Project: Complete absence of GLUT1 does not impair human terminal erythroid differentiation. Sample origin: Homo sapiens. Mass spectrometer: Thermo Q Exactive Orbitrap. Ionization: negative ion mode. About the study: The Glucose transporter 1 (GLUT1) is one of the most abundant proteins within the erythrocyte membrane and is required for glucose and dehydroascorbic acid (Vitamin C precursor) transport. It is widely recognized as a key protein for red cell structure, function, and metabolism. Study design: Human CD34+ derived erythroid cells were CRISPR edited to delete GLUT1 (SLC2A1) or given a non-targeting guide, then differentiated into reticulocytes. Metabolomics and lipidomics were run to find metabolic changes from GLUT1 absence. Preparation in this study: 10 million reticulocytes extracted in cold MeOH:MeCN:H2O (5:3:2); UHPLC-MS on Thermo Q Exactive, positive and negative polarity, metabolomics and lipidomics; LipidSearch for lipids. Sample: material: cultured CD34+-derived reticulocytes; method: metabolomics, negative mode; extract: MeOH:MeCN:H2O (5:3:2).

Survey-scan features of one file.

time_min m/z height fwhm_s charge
2.76 145.0492 6.0e3 3 -
2.76 257.1388 5.9e3 4 -
2.76 513.3592 5.9e3 6 -
2.76 207.1383 5.7e3 4 -
2.76 392.2913 5.6e3 4 -
2.76 549.3825 5.6e3 3 -
2.76 846.6204 5.4e3 3 -
2.78 381.3374 9.9e3 3 -
2.78 578.3460 9.2e3 4 -
2.78 248.0794 8.8e3 4 -
2.78 584.3832 6.9e3 9 -
2.79 219.1019 5.1e3 6 -
2.80 826.5598 3.7e4 14 -
2.80 530.3249 1.3e4 3 -
2.80 769.5481 1.0e4 16 -
2.80 535.3510 8.6e3 11 -
2.80 671.4467 8.5e3 8 -
2.80 709.4623 8.2e3 10 -
2.80 642.5748 3.9e4 37 -
2.80 580.3590 3.4e4 34 -
2.80 714.5079 3.0e4 33 -
2.80 407.3160 1.5e4 2 -
2.80 867.4669 1.4e4 20 -
2.80 729.5629 1.2e4 4 -
2.80 692.4700 1.1e4 14 2
2.80 761.5796 9.7e3 14 -
2.80 525.3098 9.1e3 10 -
2.80 845.6096 9.0e3 14 -
2.80 829.5343 7.2e3 9 -
2.80 539.3251 6.8e3 4 -
2.80 229.1075 6.5e3 10 -
2.80 822.4373 5.3e3 3 -
2.81 475.3820 1.9e4 13 -
2.81 571.4366 1.1e4 3 -
2.81 135.0491 8.2e3 34 -
2.81 780.5194 6.9e3 4 -
2.81 130.0495 6.8e3 4 -
2.81 596.1206 6.5e3 3 -
2.81 527.2526 4.5e3 3 -
2.82 127.0386 7.0e3 10 -
2.82 140.0339 6.9e3 4 -
2.82 305.2483 4.5e4 2 -
2.82 85.0278 9.1e3 20 -
2.82 145.0856 8.1e3 13 -
2.82 162.9125 7.3e3 6 -
2.82 255.1962 6.9e3 22 -
2.83 191.1067 2.4e4 13 -
2.83 860.5413 1.6e4 5 -
2.83 98.0231 1.2e4 15 -
2.83 88.0387 9.9e3 32 -
2.83 378.3032 8.4e3 8 -
2.83 133.9903 7.5e3 8 -
2.83 181.0244 7.2e3 10 -
2.83 347.2621 6.6e3 3 -
2.83 507.1901 6.4e3 3 -
2.83 189.0578 5.8e3 7 -
2.83 139.0135 5.8e3 3 -
2.83 155.1065 5.5e3 6 -
2.83 307.0772 5.1e3 5 -
2.84 859.5359 1.6e4 2 -
2.84 149.0595 6.0e3 3 -
2.84 549.3825 6.2e3 4 -
2.84 111.0072 5.4e3 5 -
2.84 182.9875 5.4e3 5 -
2.85 827.5630 1.9e4 14 -
2.85 363.3269 1.8e4 2 -
2.85 671.9487 1.5e4 5 2
2.85 436.2826 1.4e4 5 -
2.85 725.9943 1.4e4 14 -
2.85 395.2432 1.2e4 2 -
2.85 509.2606 8.6e3 11 -
2.85 818.5294 7.4e3 4 -
2.85 409.2544 7.3e3 4 -
2.85 225.1489 7.2e3 3 -
2.85 754.5753 6.8e3 6 -
2.85 861.5441 6.5e3 2 -
2.85 548.4241 6.4e3 7 -
2.85 257.1390 6.2e3 3 -
2.85 173.0628 6.1e3 5 -
2.85 161.0992 5.7e3 5 -
2.86 481.3318 5.3e4 2 1
2.86 269.2483 4.2e4 5 1
2.86 136.9630 6.5e3 5 -
2.86 216.0540 5.4e3 4 -
2.86 163.0600 7.7e3 11 -
2.86 239.1283 7.6e3 6 -
2.86 797.5523 7.3e3 3 -
2.86 462.1165 6.9e3 10 -
2.87 341.2694 2.7e4 2 -
2.87 596.1207 7.3e3 5 -
2.87 109.0392 5.9e3 11 -
2.87 183.1016 5.6e3 7 -
2.87 167.0190 5.0e3 3 -
2.87 678.4528 4.8e3 3 -
2.88 100.9243 8.8e3 10 -
2.88 525.3098 6.2e3 3 -
2.88 150.0078 6.0e3 2 -
2.88 828.5681 5.9e3 3 -
2.89 159.1014 8.6e3 24 -
2.89 271.1183 7.2e3 3 -
2.89 214.8586 5.4e3 3 -
2.89 227.1645 5.0e3 3 -
2.89 138.8886 5.2e4 6 -
2.89 242.1757 2.4e4 3 -
2.89 248.0797 1.1e4 4 -
2.89 166.0133 9.4e3 43 -
2.89 117.0178 8.3e3 12 -
2.89 425.1847 7.9e3 5 -
2.89 261.0253 7.1e3 3 -
2.89 140.0339 5.9e3 2 -
2.89 96.0075 5.4e3 3 -
2.89 237.1490 4.7e3 3 -
2.90 195.9049 9.7e3 6 -
2.90 240.0762 7.7e3 16 -
2.91 614.3576 5.1e4 10 -
2.91 590.3384 2.5e4 7 -
2.91 598.4968 2.0e4 4 -
2.91 462.2986 1.6e4 6 -
2.91 340.2029 9.9e3 11 -
2.91 513.3566 9.8e3 3 -
2.91 138.8944 9.3e3 9 -
2.91 221.0664 7.0e3 6 -
2.91 153.0908 6.0e3 5 -
2.91 548.4241 5.1e3 2 -
2.91 161.0343 4.7e3 4 -
2.91 124.0389 4.4e3 2 -
2.92 240.0635 9.6e3 4 -
2.92 288.0722 8.7e3 21 -
2.92 98.9702 7.7e3 3 -
2.93 588.3408 5.5e4 7 -
2.93 755.5265 1.5e4 6 1
2.93 120.8952 1.2e4 10 -
2.93 591.3364 8.8e3 3 -
2.93 257.1027 8.0e3 21 -
2.93 729.6248 5.5e4 2 1
2.93 323.2203 4.1e4 3 -
2.93 681.5504 2.5e4 7 -
2.93 337.2359 2.4e4 3 -
2.93 441.2628 2.2e4 11 -
2.93 613.5597 1.6e4 2 -
2.93 897.8122 1.6e4 3 1
2.93 313.1913 1.3e4 3 -
2.93 647.3060 7.8e3 5 -
2.94 615.3596 2.1e4 10 1
2.94 561.4372 1.8e4 3 -
2.94 705.4793 1.4e4 7 -
2.94 778.5961 1.2e4 2 -
2.94 279.1630 1.1e4 9 -
2.94 149.9932 1.1e4 25 -
2.94 605.3975 8.6e3 2 -
2.94 109.0392 6.9e3 5 -
2.94 495.3173 1.7e4 2 -
2.94 529.2793 1.3e4 4 -
2.94 241.1078 9.8e3 8 -
2.94 179.9878 6.6e3 3 -
2.94 141.0906 5.8e3 4 -
2.95 821.6463 1.2e4 6 1
2.95 236.0957 9.2e3 5 -
2.95 442.2652 8.1e3 2 -
2.95 99.0435 7.3e3 12 -
2.96 168.9881 1.6e4 56 -
2.96 331.2640 1.5e4 2 -
2.96 152.8853 1.4e4 7 -
2.96 161.0443 1.0e4 21 -
2.96 327.1802 8.6e3 10 -
2.96 443.2586 7.9e3 13 -
2.96 211.1332 7.5e3 21 -
2.96 146.9646 7.2e3 4 -
2.96 152.0340 5.2e3 2 -
2.96 150.8882 3.8e4 4 -
2.96 118.8981 2.3e4 4 -
2.96 248.9728 2.1e4 47 -
2.96 118.0144 1.8e4 51 -
2.96 131.9888 1.6e4 12 -
2.96 199.0061 1.1e4 19 -
2.96 102.0180 6.8e3 4 -
2.96 118.0283 6.4e3 4 -
2.96 101.0592 5.8e3 10 -
2.97 515.2811 9.7e3 23 -
2.97 221.0664 7.1e3 4 -
2.98 381.1738 2.4e4 2 -
2.98 110.9985 1.9e4 46 -
2.98 427.2185 1.7e4 14 -
2.98 138.8944 1.0e4 3 -
2.98 327.2540 9.4e3 2 -
2.98 473.2198 9.4e3 4 -
2.98 156.9896 7.6e3 3 -
2.98 707.5758 5.6e3 3 -
2.98 213.0146 5.2e3 4 -
2.98 611.5437 5.6e4 2 1
2.98 377.2362 8.9e3 2 -
2.98 125.8987 8.3e3 8 -
2.98 278.1838 6.0e3 3 -
2.99 224.0314 7.6e3 4 -
2.99 167.0190 6.7e3 5 -
2.99 170.0447 6.5e3 3 -
2.99 131.0335 6.5e3 3 -
3.00 447.3326 1.4e4 2 -
3.00 437.3035 1.1e4 2 -
3.00 461.3479 9.5e3 3 -
